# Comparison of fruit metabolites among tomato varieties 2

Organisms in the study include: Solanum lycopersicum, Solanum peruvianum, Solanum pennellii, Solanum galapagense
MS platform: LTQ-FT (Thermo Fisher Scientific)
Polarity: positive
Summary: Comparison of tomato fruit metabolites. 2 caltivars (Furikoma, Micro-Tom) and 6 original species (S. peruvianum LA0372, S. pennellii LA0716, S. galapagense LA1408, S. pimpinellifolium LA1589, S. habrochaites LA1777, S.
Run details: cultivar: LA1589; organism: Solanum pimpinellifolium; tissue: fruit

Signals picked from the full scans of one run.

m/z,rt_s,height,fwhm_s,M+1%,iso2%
142.098,1238,8.0e4,15,-,-
818.414,1238,1.8e4,32,-,-
309.998,1238,1.2e4,17,-,-
619.210,1240,2.4e4,7,-,-
610.214,1240,1.1e4,38,-,-
811.901,1240,8.7e3,15,-,-
556.283,1241,1.5e4,7,-,-
506.224,1247,5.3e4,7,-,-
685.198,1247,4.2e4,7,-,-
523.145,1247,2.6e4,13,-,-
294.264,1247,1.9e4,39,-,-
1118.728,1247,1.7e4,45,-,-
236.184,1249,4.9e4,33,-,-
509.296,1249,1.3e4,14,-,-
142.098,1251,7.9e4,16,-,-
492.187,1251,7.1e4,7,-,-
435.123,1251,3.8e4,12,-,-
273.076,1251,3.3e4,7,-,-
446.175,1251,2.8e4,7,-,-
380.028,1251,1.4e4,26,-,-
540.597,1251,5.9e3,12,-,-
249.206,1252,3.0e4,15,-,-
541.282,1254,2.1e4,23,-,-
1119.730,1254,9.3e3,7,-,-
841.330,1258,8.5e4,13,40,-
561.771,1258,5.8e4,6,-,-
379.039,1258,4.8e4,30,-,-
351.202,1258,2.9e4,8,-,-
457.156,1258,2.1e4,5,-,-
841.385,1258,1.3e4,11,-,-
142.098,1258,1.1e4,16,-,-
308.001,1258,1.1e4,16,-,-
683.184,1259,6.2e4,6,-,-
266.233,1259,2.3e4,12,-,-
142.098,1262,7.5e4,20,-,-
909.117,1262,3.8e4,5,-,-
844.362,1262,2.6e4,10,-,-
888.255,1264,3.7e4,7,-,-
948.276,1264,1.8e4,10,-,-
595.298,1264,9.8e3,10,-,-
235.188,1264,4.6e3,13,-,-
839.339,1266,1.8e4,7,-,-
195.088,1266,1.0e4,26,-,-
810.376,1267,8.9e3,17,-,-
309.998,1269,1.4e4,79,-,-
511.312,1271,8.1e4,7,-,-
476.192,1271,7.2e4,7,-,-
490.223,1273,1.8e4,11,-,-
1024.159,1275,6.7e4,7,-,-
1024.910,1275,4.8e4,7,-,-
236.184,1275,4.7e4,25,-,-
504.187,1275,3.2e4,7,-,-
891.498,1275,2.6e4,9,-,-
810.886,1275,1.0e4,11,-,-
674.327,1277,2.5e4,15,-,-
1327.626,1277,2.3e4,13,72,-
324.208,1277,6.4e3,8,-,-
252.087,1278,4.9e4,7,-,-
1195.581,1278,2.5e4,14,75,-
506.195,1278,2.0e4,7,-,-
1349.665,1278,1.7e4,12,-,-
695.295,1278,1.6e4,8,-,-
198.185,1278,1.5e4,24,-,-
142.098,1280,7.0e4,14,-,-
377.042,1280,5.1e4,33,-,-
1345.636,1282,8.1e4,6,-,-
592.225,1282,5.5e4,8,-,-
871.471,1282,3.9e4,10,-,-
427.197,1282,3.6e4,8,-,-
457.156,1282,2.9e4,14,-,-
1347.649,1282,1.9e4,17,-,-
142.098,1282,8.2e3,14,-,-
342.134,1286,5.2e4,10,-,-
873.488,1286,4.3e4,10,33,-
1329.576,1286,2.6e4,11,67,-
235.183,1286,1.9e4,25,-,-
818.916,1286,1.2e4,12,-,-
711.435,1289,2.3e4,12,-,-
592.385,1289,1.4e4,12,-,-
435.129,1291,4.6e4,14,-,-
273.076,1291,2.4e4,6,-,-
521.129,1291,1.5e4,12,-,-
204.104,1293,3.0e4,13,-,-
1101.699,1295,3.8e4,76,65,33
249.206,1295,3.1e4,34,-,-
541.282,1295,1.4e4,47,-,-
1119.730,1295,1.2e4,45,-,-
810.443,1295,8.8e3,15,-,-
415.160,1296,7.4e4,8,-,-
319.139,1296,2.7e4,9,-,-
595.297,1296,1.2e4,13,-,-
371.207,1298,3.3e4,9,-,-
195.088,1298,1.4e4,53,-,-
236.114,1298,1.3e4,19,-,-
308.001,1300,1.2e4,31,-,-
446.177,1302,1.8e4,10,-,-
597.312,1304,3.8e4,13,-,-
1139.654,1304,7.1e3,10,-,-
1118.726,1305,1.9e4,47,-,-
376.042,1307,2.5e4,58,-,-
607.320,1307,2.4e4,10,-,-
236.184,1312,4.9e4,38,-,-
249.206,1312,2.9e4,18,-,-
609.293,1312,1.9e4,20,-,-
143.118,1312,1.2e4,38,-,-
207.159,1312,1.2e4,30,-,-
781.329,1313,2.6e4,7,-,-
1032.542,1315,5.0e4,5,-,-
266.233,1315,3.4e4,47,-,-
609.299,1315,8.9e3,25,-,-
537.115,1318,7.6e4,8,29,-
199.030,1318,8.6e3,25,-,-
143.118,1318,8.2e3,6,-,-
660.177,1320,2.5e4,7,-,-
811.399,1320,8.7e3,35,-,-
540.604,1320,7.5e3,29,-,-
411.114,1321,6.8e4,7,-,-
575.198,1321,6.0e4,7,-,-
592.225,1321,4.0e4,7,-,-
612.209,1321,8.6e3,23,-,-
636.412,1323,8.4e4,7,-,-
143.117,1323,9.3e3,13,-,-
300.123,1325,5.9e4,9,-,-
839.336,1325,2.2e4,8,-,-
610.274,1325,2.2e4,72,-,-
224.186,1325,1.5e4,60,-,-
810.883,1325,1.2e4,35,-,-
1123.679,1325,1.1e4,27,-,-
641.187,1327,3.6e4,11,-,-
359.748,1327,1.2e4,13,-,-
811.420,1329,7.4e4,76,-,-
540.947,1329,3.5e4,72,-,-
539.626,1329,1.2e4,15,-,-
619.260,1329,1.2e4,9,-,-
526.294,1335,7.4e4,7,-,-
457.156,1335,6.7e4,7,-,-
377.042,1335,4.9e4,14,-,-
517.773,1335,4.8e4,7,-,-
376.034,1335,4.6e4,136,-,-
540.613,1335,4.4e4,74,-,-
378.040,1335,2.1e4,11,-,-
382.030,1335,1.4e4,124,-,-
776.958,1342,5.1e4,7,-,-
273.077,1343,7.2e4,11,-,-
380.041,1343,7.2e3,9,-,-
142.098,1345,7.6e4,16,-,-
777.162,1345,7.4e4,11,-,-
970.704,1345,4.8e4,7,122,-
852.186,1345,4.6e4,7,-,-
777.362,1345,3.3e4,16,-,-
970.453,1345,3.0e4,7,189,-
435.109,1345,2.5e4,9,-,-
765.543,1345,2.4e4,7,-,-
684.189,1347,7.8e4,7,-,-
1065.233,1347,7.8e4,5,-,-
956.195,1347,7.7e4,7,-,-
776.762,1347,7.1e4,7,-,-
852.787,1347,4.8e4,5,-,-
1064.982,1347,3.0e4,7,-,-
765.147,1347,2.5e4,12,-,-
928.674,1349,5.2e4,7,-,-
834.786,1349,5.2e4,7,-,-
834.587,1349,5.1e4,7,-,-
928.425,1350,8.2e4,9,-,-
142.098,1350,8.0e4,23,-,-
834.185,1350,7.2e4,10,-,-
743.138,1350,6.0e4,7,-,-
928.925,1350,2.4e4,7,-,-
379.039,1352,4.2e4,9,-,-
451.118,1352,1.9e4,7,-,-
497.114,1352,1.8e4,5,-,-
249.206,1354,3.2e4,62,-,-
330.131,1354,2.8e4,9,-,-
820.171,1356,5.0e4,7,-,-
376.034,1356,4.5e4,14,-,-
809.368,1356,3.6e4,7,-,-
819.971,1356,3.1e4,7,-,-
820.371,1356,2.8e4,7,-,-
469.355,1356,2.1e4,56,-,-
382.030,1356,1.2e4,24,-,-
808.567,1357,8.6e4,7,-,-
808.968,1357,7.3e4,7,-,-
809.168,1357,4.9e4,9,-,-
1010.458,1357,3.4e4,7,173,-
1011.211,1357,3.3e4,6,-,-
379.039,1359,5.1e4,8,-,-
488.207,1359,3.7e4,8,-,-
465.133,1359,1.8e4,8,-,-
308.001,1359,9.6e3,24,-,-
1103.704,1359,6.7e3,12,-,-
961.373,1361,6.5e4,8,-,-
273.076,1361,3.7e4,10,-,-
207.159,1361,1.2e4,24,-,-
489.140,1363,3.2e4,8,-,-
810.899,1363,1.7e4,40,-,-
391.284,1363,9.8e3,21,-,-
236.184,1365,5.0e4,33,-,-
610.274,1365,1.7e4,33,-,-
379.039,1367,5.4e4,10,-,-
818.915,1367,1.5e4,26,-,-
